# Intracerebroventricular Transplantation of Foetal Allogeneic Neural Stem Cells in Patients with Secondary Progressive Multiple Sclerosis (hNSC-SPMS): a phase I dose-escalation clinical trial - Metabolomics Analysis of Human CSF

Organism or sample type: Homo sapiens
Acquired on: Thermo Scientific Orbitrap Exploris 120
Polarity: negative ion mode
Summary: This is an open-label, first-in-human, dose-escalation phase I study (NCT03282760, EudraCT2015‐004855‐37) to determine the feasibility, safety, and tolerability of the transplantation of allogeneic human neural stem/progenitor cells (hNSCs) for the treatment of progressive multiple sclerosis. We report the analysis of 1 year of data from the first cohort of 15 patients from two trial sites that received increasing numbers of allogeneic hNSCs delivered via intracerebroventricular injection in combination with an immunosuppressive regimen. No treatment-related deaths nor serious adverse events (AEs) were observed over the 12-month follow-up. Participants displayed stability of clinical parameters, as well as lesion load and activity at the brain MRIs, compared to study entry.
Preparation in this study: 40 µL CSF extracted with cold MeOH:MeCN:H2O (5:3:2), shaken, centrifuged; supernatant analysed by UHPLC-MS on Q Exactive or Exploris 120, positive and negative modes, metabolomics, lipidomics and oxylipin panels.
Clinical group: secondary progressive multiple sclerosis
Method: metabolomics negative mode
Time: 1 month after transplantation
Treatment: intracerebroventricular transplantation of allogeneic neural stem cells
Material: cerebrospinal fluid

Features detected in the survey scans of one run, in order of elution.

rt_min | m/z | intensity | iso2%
3.73 | 449.0434 | 8.4e4 | -
3.73 | 819.5514 | 7.0e4 | -
3.73 | 221.1214 | 1.1e6 | -
3.73 | 467.2868 | 3.2e5 | -
3.73 | 425.1853 | 2.5e5 | -
3.73 | 897.1535 | 1.8e5 | -
3.73 | 225.0077 | 1.5e5 | -
3.73 | 731.0666 | 1.5e5 | -
3.73 | 701.5942 | 1.4e5 | -
3.73 | 509.0646 | 1.3e5 | -
3.73 | 860.0915 | 1.2e5 | -
3.73 | 372.2940 | 1.0e5 | -
3.73 | 649.1250 | 1.0e5 | -
3.73 | 222.1211 | 8.1e4 | -
3.74 | 367.2618 | 8.0e5 | -
3.74 | 821.1163 | 5.3e5 | 66
3.74 | 804.1068 | 3.6e5 | 44
3.74 | 417.3405 | 3.4e5 | -
3.74 | 299.0265 | 2.9e5 | -
3.74 | 857.0927 | 2.6e5 | -
3.74 | 533.3520 | 2.1e5 | -
3.74 | 581.0496 | 1.5e5 | -
3.74 | 535.0985 | 1.4e5 | -
3.74 | 535.4134 | 1.2e5 | -
3.74 | 277.0513 | 1.1e5 | -
3.74 | 465.3072 | 7.6e4 | -
3.74 | 239.0774 | 1.3e6 | -
3.74 | 803.1061 | 4.0e5 | -
3.74 | 366.2225 | 2.6e5 | -
3.74 | 411.1696 | 2.5e5 | -
3.74 | 803.1600 | 1.3e5 | 62
3.75 | 403.3248 | 3.3e5 | -
3.75 | 253.2173 | 2.6e5 | -
3.75 | 789.1444 | 2.2e5 | -
3.75 | 953.1229 | 1.8e5 | 75
3.75 | 731.1211 | 1.7e5 | -
3.75 | 819.1367 | 1.6e5 | -
3.75 | 207.0510 | 1.4e5 | -
3.75 | 781.1144 | 1.4e5 | -
3.75 | 716.5240 | 1.3e5 | -
3.75 | 512.3620 | 1.2e5 | -
3.75 | 516.3911 | 1.1e5 | -
3.75 | 597.3679 | 1.0e5 | -
3.75 | 617.4823 | 1.0e5 | -
3.75 | 724.5213 | 9.7e4 | -
3.75 | 269.2487 | 9.3e4 | -
3.75 | 84.9512 | 8.4e4 | -
3.75 | 403.3065 | 8.5e5 | -
3.75 | 779.5634 | 6.6e5 | -
3.75 | 894.1563 | 6.1e5 | -
3.75 | 373.0452 | 5.6e5 | 19
3.75 | 645.1304 | 5.6e5 | 64
3.75 | 285.0831 | 5.6e5 | -
3.75 | 581.1405 | 5.5e5 | 24
3.75 | 874.4906 | 5.0e5 | -
3.75 | 473.3851 | 4.2e5 | -
3.75 | 617.2312 | 3.6e5 | 25
3.75 | 453.2710 | 2.8e5 | -
3.75 | 850.4910 | 2.8e5 | -
3.75 | 729.1780 | 2.8e5 | 40
3.75 | 579.3575 | 2.7e5 | -
3.75 | 832.6039 | 2.5e5 | -
3.75 | 207.1058 | 2.5e5 | -
3.75 | 856.5996 | 2.1e5 | -
3.75 | 826.5605 | 1.9e5 | -
3.75 | 687.5785 | 1.7e5 | -
3.75 | 701.5127 | 1.7e5 | -
3.75 | 819.4966 | 1.7e5 | -
3.75 | 926.5219 | 1.7e5 | -
3.75 | 519.1037 | 1.7e5 | -
3.75 | 607.2028 | 1.6e5 | -
3.75 | 159.0663 | 1.6e5 | -
3.75 | 900.5063 | 1.5e5 | -
3.75 | 683.1725 | 1.4e5 | -
3.75 | 237.0984 | 1.4e5 | -
3.75 | 79.0302 | 1.3e5 | -
3.75 | 845.5678 | 1.3e5 | -
3.75 | 357.1226 | 1.3e5 | -
3.75 | 117.0557 | 1.2e5 | -
3.75 | 767.5426 | 1.2e5 | -
3.75 | 606.3795 | 1.1e5 | -
3.75 | 433.1026 | 1.1e5 | -
3.75 | 780.1165 | 1.1e5 | -
3.75 | 835.1321 | 9.9e4 | -
3.75 | 769.5347 | 9.4e4 | -
3.75 | 144.9234 | 9.3e4 | -
3.75 | 231.0874 | 8.2e4 | -
3.75 | 892.6071 | 6.8e4 | -
3.76 | 593.1225 | 5.6e5 | -
3.76 | 329.2882 | 3.3e5 | -
3.76 | 447.0641 | 3.2e5 | -
3.76 | 129.0557 | 2.5e5 | -
3.76 | 140.9861 | 2.5e5 | -
3.76 | 449.2945 | 2.3e5 | -
3.76 | 685.1156 | 2.2e5 | -
3.76 | 902.5217 | 2.1e5 | -
3.76 | 163.0401 | 1.8e5 | -
3.76 | 686.1157 | 1.7e5 | -
3.76 | 343.1710 | 1.6e5 | -
3.76 | 121.0295 | 1.6e5 | -
